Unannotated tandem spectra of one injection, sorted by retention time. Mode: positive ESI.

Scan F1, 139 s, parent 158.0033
125.003   100
106.992   46
128.951   46
55.935   37
97.008   34
146.961   32
135.945   23
153.956   19
90.948   9
78.997   9

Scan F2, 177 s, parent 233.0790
233.079   100
84.960   32
88.022   27
131.049   26
210.951   21
158.928   11
204.933   9
211.028   9
133.064   9
166.982   8

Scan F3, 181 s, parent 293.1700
293.171   100
235.112   24
90.977   10
275.162   8
85.019   6
81.951   6

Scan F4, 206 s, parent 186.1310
163.115   100
84.960   88
93.037   49
79.021   44
61.011   29
95.016   28
145.104   27
75.026   24
162.007   18
102.970   17

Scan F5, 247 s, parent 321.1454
321.145   100
149.021   4
221.150   4
228.025   4
58.961   4

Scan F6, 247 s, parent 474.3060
237.112   100
411.238   81
293.174   60
209.118   30
412.245   10
238.114   10
64.978   10
294.177   9
83.049   8
243.841   7

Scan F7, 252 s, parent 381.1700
381.167   100
74.097   6
82.946   4
61.029   4

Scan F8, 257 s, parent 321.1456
321.145   100
198.385   2
78.624   2
74.725   2

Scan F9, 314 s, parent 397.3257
379.314   100
380.316   33
397.327   18
89.060   7
133.086   4
145.043   3
69.045   3

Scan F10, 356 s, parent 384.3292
384.329   100
92.053   11
132.048   1
74.042   1

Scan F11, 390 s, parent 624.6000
324.288   100
282.278   72
323.305   66
310.309   50
579.549   48
341.316   30
281.294   26
580.552   25
309.327   14
299.305   13

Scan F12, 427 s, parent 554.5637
282.278   100
254.248   95
509.504   40
253.263   34
281.296   29
299.304   28
271.273   22
283.282   19
255.251   13
510.503   13

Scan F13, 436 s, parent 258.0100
87.977   100
104.008   87
190.020   23
147.014   17
107.060   12
161.969   4
105.004   4
148.009   4
90.977   3
100.907   2

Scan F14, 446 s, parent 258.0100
87.977   100
104.008   80
190.020   23
147.014   17
105.004   10
90.977   8
80.948   5
148.010   5

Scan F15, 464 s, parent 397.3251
379.314   100
397.324   41
380.316   33
80.948   11
82.945   3
321.328   3
314.804   2

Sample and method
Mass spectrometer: Q Exactive
Study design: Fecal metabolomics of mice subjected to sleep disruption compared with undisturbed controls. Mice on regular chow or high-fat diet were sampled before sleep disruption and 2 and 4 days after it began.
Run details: run type: blank
Project: ONR MouseStudy
